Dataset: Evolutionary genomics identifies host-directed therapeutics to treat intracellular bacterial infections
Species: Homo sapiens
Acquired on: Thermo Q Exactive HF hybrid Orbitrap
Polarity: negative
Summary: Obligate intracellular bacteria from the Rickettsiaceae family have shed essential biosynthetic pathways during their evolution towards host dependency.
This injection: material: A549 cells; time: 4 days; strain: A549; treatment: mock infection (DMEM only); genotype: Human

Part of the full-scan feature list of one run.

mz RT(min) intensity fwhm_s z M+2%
91.0037 5.67 1.1e7 4 - -
192.0336 5.69 3.4e6 6 1 4
91.0038 5.73 1.1e7 1 - -
91.0037 5.74 1.1e7 2 - -
91.0037 5.76 1.1e7 3 - -
112.9856 5.76 3.7e6 66 - -
162.8391 5.76 2.1e6 3 - -
91.0037 5.83 1.1e7 2 - -
162.8391 5.85 2.0e6 2 - -
91.0037 5.87 1.1e7 4 - -
91.0037 5.91 1.2e7 2 - -
162.8391 5.95 5.7e6 5 - -
91.0037 5.97 1.2e7 5 - -
162.8391 5.97 6.1e6 2 - -
162.8391 6.02 6.2e6 2 - -
91.0037 6.03 1.2e7 4 - -
162.8391 6.04 6.2e6 2 - -
243.1714 6.05 4.5e6 4 1 1
91.0037 6.10 1.2e7 3 - -
162.8391 6.10 7.4e6 4 - -
187.8610 6.10 1.9e6 18 - -
160.8421 6.16 8.0e6 19 - -
162.8391 6.16 7.0e6 4 1 34
91.0037 6.17 1.2e7 4 - -
190.9284 6.17 2.2e6 123 - -
61.9882 6.17 1.3e6 3 - -
91.0037 6.25 1.2e7 4 - -
267.0735 6.30 1.0e7 11 1 -
91.0037 6.33 1.2e7 2 - -
91.0037 6.34 1.3e7 4 - -
165.0192 6.36 5.3e6 3 1 1
522.2839 6.40 2.8e6 3 1 -
91.0037 6.42 1.2e7 4 1 -
201.0881 6.45 3.8e6 4 1 1
524.2995 6.45 7.1e6 3 1 5
621.3050 6.45 5.4e6 3 1 13
231.0444 6.45 5.0e6 5 1 5
231.9316 6.45 2.0e6 19 - -
619.2894 6.48 1.8e6 3 1 -
150.0420 6.50 1.5e6 6 1 -
160.8421 6.50 8.4e6 4 - -
162.8391 6.50 7.6e6 4 1 32
91.0037 6.53 1.1e7 2 - -
229.1557 6.53 4.2e6 2 1 1
599.3206 6.54 1.2e7 2 1 6
597.3051 6.56 2.6e6 2 1 -
571.2892 6.59 1.7e6 2 1 6
134.8652 6.61 2.3e6 10 - -
91.0037 6.62 1.4e7 5 - -
197.8079 6.63 2.9e7 3 - -
195.8109 6.63 2.5e7 3 - -
199.8049 6.63 1.2e7 3 1 20
205.8396 6.63 3.1e6 2 - -
207.8366 6.63 2.8e6 2 - -
92.9279 6.63 2.4e6 1 - -
193.8155 6.63 1.5e6 3 - -
160.8421 6.64 4.6e7 5 - -
96.9695 6.64 2.6e6 1 - -
94.9250 6.64 1.9e6 2 - -
162.8390 6.64 3.9e7 5 - -
164.8360 6.64 1.2e7 5 - -
255.8222 6.64 1.0e7 3 - -
257.8192 6.64 8.9e6 3 - -
259.8160 6.64 2.9e6 3 - -
158.8466 6.64 2.5e6 5 - -
132.8678 6.67 2.6e6 11 - -
91.0037 6.68 1.2e7 1 - -
80.9749 6.69 4.3e6 2 - -
153.8685 6.69 1.5e6 4 - -
91.0037 6.71 1.1e7 5 - -
80.9748 6.72 6.7e6 2 - -
153.8685 6.74 3.9e6 3 - -
82.9719 6.74 3.0e6 3 - -
134.8946 6.74 4.9e6 2 - -
155.8656 6.74 2.9e6 3 - -
80.9749 6.76 9.9e6 4 - -
91.0037 6.76 7.0e6 6 - -
82.9719 6.76 4.1e6 1 - -
80.9749 6.79 1.1e7 1 - -
115.9206 6.79 2.1e6 3 - -
134.8946 6.79 1.2e7 8 - -
153.8685 6.79 5.7e6 6 - -
136.8916 6.79 3.8e6 8 - -
155.8656 6.79 3.6e6 6 - -
170.8331 6.79 2.9e6 2 1 62
168.8361 6.79 1.9e6 2 - -
132.9234 6.79 1.8e6 8 - -
135.8946 6.79 1.4e6 8 1 30
80.9748 6.80 1.3e7 2 - -
115.9206 6.81 1.9e6 7 - -
108.9018 6.82 1.0e7 1 - -
82.9719 6.83 5.8e6 5 - -
112.8961 6.83 3.4e6 2 - -
80.9749 6.86 1.3e7 4 - -
112.9855 6.86 4.0e6 3 - -
108.9019 6.88 9.3e7 3 - -
110.8990 6.88 7.3e7 5 - -
112.8962 6.88 1.6e7 4 - -
118.9306 6.88 5.4e6 4 - -
184.8315 6.88 7.8e6 4 - -
182.8344 6.88 7.1e6 4 - -
258.7641 6.88 3.1e6 4 - -
186.8287 6.88 2.9e6 4 - -
128.9595 6.88 2.2e6 5 - -
256.7671 6.88 2.1e6 4 - -
120.9276 6.88 1.8e6 4 - -
260.7614 6.89 1.9e6 4 - -
332.6968 6.89 1.8e6 3 - -
334.6941 6.89 1.3e6 4 - -
108.9019 6.90 8.5e7 2 - -
112.9855 6.91 3.7e6 2 - -
80.9748 6.96 2.0e7 2 1 43
112.9855 6.97 9.9e6 5 1 -
61.9882 6.97 2.2e6 5 - -
153.8685 6.98 1.2e7 2 - -
155.8656 6.98 7.6e6 2 - -
157.8626 6.98 1.5e6 2 - -
154.8686 6.98 1.4e6 2 - -
160.8420 6.98 4.4e7 6 - -
162.8390 6.98 4.0e7 5 1 31
80.9749 6.98 1.7e7 3 1 52
172.8423 6.98 3.3e6 2 - -
174.8394 6.98 2.9e6 2 - -
158.8466 6.98 2.6e6 5 - -
96.9696 6.99 1.5e6 2 - -
117.0192 6.99 1.3e6 8 - -
197.8079 7.00 1.3e8 4 - -
195.8110 7.00 1.0e8 5 - -
199.8049 7.00 6.4e7 4 1 21
198.8082 7.00 2.5e6 8 1 56
196.8113 7.00 2.1e6 4 - -
193.8156 7.00 6.0e6 8 - -
128.9595 7.00 2.9e6 4 - -
255.8222 7.04 1.9e7 6 - -
257.8192 7.04 1.9e7 6 - -
91.0037 7.04 1.1e7 5 - -
259.8161 7.04 6.7e6 6 - -
89.0244 7.04 2.2e6 11 - -
205.8397 7.07 1.0e7 6 - -
207.8367 7.07 9.7e6 6 - -
209.8337 7.07 3.2e6 6 - -
179.8403 7.09 1.3e6 8 - -
91.0037 7.17 1.3e7 20 - -
89.0244 7.17 1.8e6 15 - -
256.0593 7.20 2.4e6 6 1 35
132.8678 7.26 2.8e6 9 - -
162.8390 7.27 2.2e7 14 - -
258.0750 7.29 1.2e7 3 1 31
222.0983 7.29 3.9e6 4 1 -
268.1038 7.29 2.4e6 3 1 2
80.9749 7.34 1.5e6 8 - -
162.8390 7.37 3.2e7 8 - -
132.8678 7.37 5.5e6 2 - -
134.8652 7.37 5.2e6 8 - -
91.0036 7.41 1.1e7 9 - -
215.0327 7.41 5.2e6 2 1 31
136.8629 7.41 1.6e6 11 - -
179.0560 7.42 2.7e6 2 1 -
89.0244 7.42 1.9e6 6 - -
266.0881 7.42 1.5e6 2 1 -
113.9888 7.46 5.4e6 2 - -
102.9568 7.46 4.8e6 6 - -
112.9804 7.46 1.8e6 3 - -
104.9537 7.46 1.7e6 10 - -
113.0068 7.48 4.2e6 1 - -
113.9888 7.50 7.9e6 4 - -
113.0076 7.50 6.2e6 4 1 -
112.9645 7.50 4.1e6 4 - -
112.9813 7.50 3.2e6 5 - -
112.9811 7.50 2.6e6 4 - -
112.9892 7.51 1.6e6 5 - -
452.9229 7.52 1.6e7 13 - -
520.9102 7.52 9.4e6 11 - -
588.8979 7.52 7.2e6 14 - -
724.8732 7.52 2.8e6 11 1 -
792.8608 7.53 1.7e6 15 - -
112.9630 7.54 6.0e6 8 - -
91.0036 7.54 8.1e6 5 - -
114.9897 7.54 3.1e6 15 - -
112.9813 7.54 2.7e6 6 1 -
112.9902 7.54 2.3e6 12 - -
384.9354 7.55 2.6e7 14 - -
317.9511 7.55 2.8e6 13 1 -
112.9855 7.57 3.5e8 10 - -
248.9604 7.57 6.6e7 14 1 2
316.9478 7.57 4.9e7 14 - -
180.9729 7.57 4.2e7 15 1 -
385.9387 7.57 1.7e6 13 - -
656.8856 7.58 4.4e6 11 - -
113.9888 7.60 6.5e6 2 - -
113.0059 7.60 2.2e6 2 - -
112.9855 7.63 3.3e8 2 1 -
112.9855 7.67 2.6e8 4 - -
113.0058 7.71 1.4e6 2 - -
112.9855 7.74 2.8e8 9 1 -
112.9902 7.79 1.8e6 11 - -
112.9625 7.79 3.6e6 2 - -
112.9632 7.81 4.7e6 3 - -
112.9811 7.81 2.2e6 7 - -
113.0073 7.83 5.0e6 3 - -
112.9645 7.83 4.2e6 3 - -
112.9816 7.83 2.0e6 9 - -
113.9888 7.86 5.5e6 4 - -
112.9855 7.89 2.2e8 5 - -
181.0717 7.89 4.3e6 10 - -
113.0070 7.91 3.4e6 3 - -
112.9819 7.92 1.4e6 3 - -
113.0088 7.94 2.1e6 2 - -
91.0037 7.96 1.3e7 16 - -
134.8653 8.00 2.1e6 2 - -
237.0916 8.02 1.7e6 3 1 5
135.0298 8.08 2.4e7 2 - -
133.0142 8.08 3.8e6 1 - -
217.1193 8.08 3.1e6 3 1 1
108.0125 8.08 1.6e6 2 1 4
130.0621 8.08 1.4e6 3 1 -
88.0404 8.09 2.0e6 3 1 -
91.0592 8.10 4.1e6 3 1 -
133.0142 8.11 8.3e6 3 1 3
203.1038 8.11 4.1e6 2 1 5
236.9895 8.11 1.5e6 4 1 -
277.9927 8.11 1.5e6 3 1 2
185.0931 8.11 1.5e6 4 1 -
357.1040 8.12 1.3e7 3 1 3
231.9317 8.12 6.0e6 4 - -
347.0751 8.12 2.5e6 3 1 29
311.0985 8.12 1.8e6 3 1 -
215.1038 8.12 1.5e6 3 1 -
91.0037 8.13 1.3e7 5 - -
132.8678 8.15 2.5e6 20 - -
134.8653 8.15 2.5e6 6 - -
303.0835 8.17 2.4e6 2 1 2
91.0037 8.20 1.1e7 2 - -
135.0299 8.23 1.9e6 2 - -
133.0142 8.23 3.0e6 2 - -
118.0509 8.24 8.1e6 1 - -
118.0509 8.26 2.1e7 2 1 1
91.0037 8.26 1.2e7 4 - -
133.0142 8.26 6.3e6 4 - -
112.9856 8.26 6.3e6 8 - -
135.0299 8.26 2.9e6 3 - -
170.9910 8.26 2.0e6 3 1 -
186.0383 8.26 1.6e6 3 1 -
347.0752 8.28 1.8e6 3 1 33
110.9853 8.29 3.1e6 7 - -
91.0037 8.30 1.2e7 4 - -
245.1143 8.31 2.9e6 3 1 1
177.0339 8.34 1.1e7 5 1 4
231.0986 8.34 5.0e6 3 1 1
91.0037 8.38 1.2e7 4 - -
112.9856 8.38 5.7e6 5 - -
203.1038 8.38 4.4e6 3 1 -
133.0142 8.39 8.9e6 2 1 1
231.9316 8.39 5.8e6 4 - -
135.0299 8.39 2.1e6 3 1 -
418.1125 8.43 4.1e6 4 1 30
445.1313 8.44 1.4e6 4 1 4
428.1411 8.44 3.3e6 3 1 4
91.0037 8.45 1.1e7 3 - -
112.9856 8.49 4.3e6 3 - -
91.0037 8.49 1.1e7 3 - -
160.8421 8.50 1.7e6 5 - -
162.8391 8.50 1.5e6 4 - -
112.9856 8.52 4.2e6 1 - -
133.0142 8.53 3.0e6 1 - -
172.0889 8.55 1.4e7 3 1 4
112.9856 8.56 3.8e6 13 - -
91.0037 8.57 1.2e7 3 - -
229.0829 8.58 1.8e6 3 1 -
145.0618 8.59 2.3e7 3 1 1
150.0931 8.60 1.0e8 3 1 1
133.0142 8.60 9.8e6 4 1 1
149.0869 8.60 8.3e6 3 1 8
301.1937 8.60 3.7e6 3 1 1
131.0763 8.60 1.6e6 3 1 -
323.1757 8.60 1.5e6 3 1 -
296.1623 8.60 1.5e6 3 1 -
165.0403 8.60 1.3e6 6 1 -
195.0509 8.60 2.1e6 5 1 -
245.0431 8.61 3.3e6 3 1 2
302.1010 8.63 7.9e6 3 1 2
320.0623 8.66 1.0e8 3 1 2
302.0518 8.66 1.5e7 3 1 2
91.0037 8.66 1.4e7 7 - -
104.0353 8.66 5.0e6 3 1 -
231.9316 8.67 9.7e6 16 - -
641.1326 8.67 6.5e6 2 1 7
107.0541 8.67 5.7e6 3 1 -
240.0513 8.67 2.2e6 3 1 -
342.0442 8.67 1.6e6 5 1 3
490.0606 8.67 2.0e7 5 1 4
104.0353 8.69 2.0e6 3 - -
132.8678 8.70 2.0e6 32 - -
131.0462 8.72 4.1e6 3 1 -
196.9761 8.72 1.5e6 2 1 6
138.9847 8.74 6.4e6 2 1 1
133.0142 8.74 3.6e6 3 - -
146.0457 8.74 2.3e7 1 1 -
91.0037 8.75 1.3e7 7 - -
338.9887 8.75 4.7e6 7 1 2
319.0627 8.76 2.8e6 3 - -
151.0771 8.76 2.3e6 3 1 -
105.0748 8.76 1.5e6 3 - -
146.0458 8.77 1.3e8 3 1 1
149.0645 8.77 4.6e7 3 1 1
168.9906 8.77 2.4e7 4 1 1
96.9696 8.77 1.5e7 4 - -
133.0142 8.77 7.9e6 4 1 1
316.0438 8.77 7.6e6 4 1 2
128.0352 8.77 5.7e6 3 1 -
102.0560 8.77 5.0e6 3 1 -
150.0678 8.77 2.6e6 3 - -
148.0583 8.77 2.0e6 3 - -
315.0810 8.77 1.3e6 3 1 -
191.0197 8.78 3.5e6 7 1 -
78.9590 8.78 1.4e6 5 - -
134.8652 8.84 1.6e6 13 - -
225.0616 8.85 2.4e7 3 1 1
215.0328 8.85 1.6e7 3 1 32
190.9284 8.85 2.2e6 66 - -
61.9882 8.85 1.4e6 3 - -
112.9856 8.86 4.8e6 26 - -
179.0560 8.86 2.9e6 3 1 1
91.0037 8.88 1.3e7 4 - -
214.0486 8.88 9.7e6 3 1 1
217.0829 8.88 4.8e6 3 1 1
308.0988 8.93 3.3e6 5 1 -
378.0979 8.94 4.7e6 3 1 3
91.0037 8.95 1.2e7 4 - -
171.0063 9.00 5.4e6 5 1 1
346.0559 9.02 5.5e6 5 1 2
195.0510 9.05 6.6e6 15 1 2
133.0142 9.05 4.0e6 3 - -
306.0765 9.06 1.3e8 3 1 4
613.1607 9.06 6.0e6 3 1 10
166.9749 9.06 1.1e7 2 - -
78.9590 9.06 1.9e6 1 - -
474.0591 9.08 1.1e7 3 1 4
334.9576 9.11 2.3e7 3 1 2
166.9750 9.11 2.3e7 4 1 -
78.9590 9.11 4.2e6 4 - -
363.0336 9.11 1.6e6 5 1 4
323.0286 9.12 9.9e6 4 1 2
491.0112 9.12 3.9e6 3 1 3
396.9942 9.12 2.0e6 3 1 3
191.0197 9.18 2.6e6 4 - -
88.0404 9.18 2.0e6 1 1 -
132.0301 9.19 5.7e7 2 1 1
96.9695 9.19 1.4e7 1 - -
228.0643 9.20 3.7e7 2 1 1
168.0430 9.20 1.1e7 2 1 1
229.0118 9.20 1.0e7 2 1 2
230.0070 9.20 1.4e6 2 - -
280.0356 9.21 1.3e7 3 1 -
326.9888 9.21 3.0e6 3 1 -
378.0126 9.21 4.5e6 3 1 -
475.9895 9.23 4.3e6 3 1 4
573.9666 9.23 2.7e6 3 1 -
96.9695 9.23 3.3e8 8 1 1
194.9464 9.23 1.6e8 7 1 2
292.9234 9.23 5.9e7 7 1 2
176.9358 9.23 5.1e7 7 1 2
78.9590 9.23 3.0e7 5 - -
390.9004 9.23 1.4e7 8 1 3
488.8773 9.25 3.6e6 9 - -
216.9284 9.25 1.6e6 10 - -
142.9750 9.25 7.3e6 9 1 2
96.9525 9.26 4.8e6 7 - -
96.9508 9.26 2.9e6 1 - -
96.9740 9.27 2.1e6 3 - -
96.9519 9.28 6.0e6 4 - -
78.9590 9.31 1.8e7 3 - -
78.9591 9.34 1.6e7 3 - -
164.9569 9.34 1.5e6 17 - -
96.9523 9.35 3.4e6 2 - -
96.9515 9.37 2.3e6 2 - -
96.9520 9.40 1.9e6 2 - -
154.0621 9.41 4.4e6 3 1 1
96.9873 9.42 1.9e6 3 - -
91.0037 9.43 1.4e7 16 - -
91.0037 9.46 1.3e7 3 - -
132.8678 9.46 2.2e6 15 - -
134.8651 9.47 1.9e6 13 - -
96.9696 9.48 5.6e7 8 - -
173.1043 9.49 7.6e6 3 1 -
180.1483 9.49 4.4e6 3 1 -
231.9316 9.52 7.6e6 16 - -
572.0803 9.53 4.0e6 3 1 5
241.0119 9.55 3.4e6 3 1 2
273.0381 9.57 2.9e7 3 1 2
371.0149 9.57 2.6e6 3 1 3
459.0313 9.58 4.4e6 3 1 4
184.9855 9.59 7.7e6 6 1 1
362.0508 9.60 1.6e6 3 1 -
247.0571 9.62 1.4e6 2 1 -
96.9696 9.62 1.7e7 6 - -
259.0224 9.66 6.1e7 3 1 2
519.0522 9.66 1.1e7 3 1 4
445.0155 9.66 2.6e6 3 1 3
78.9589 9.66 1.8e6 9 - -
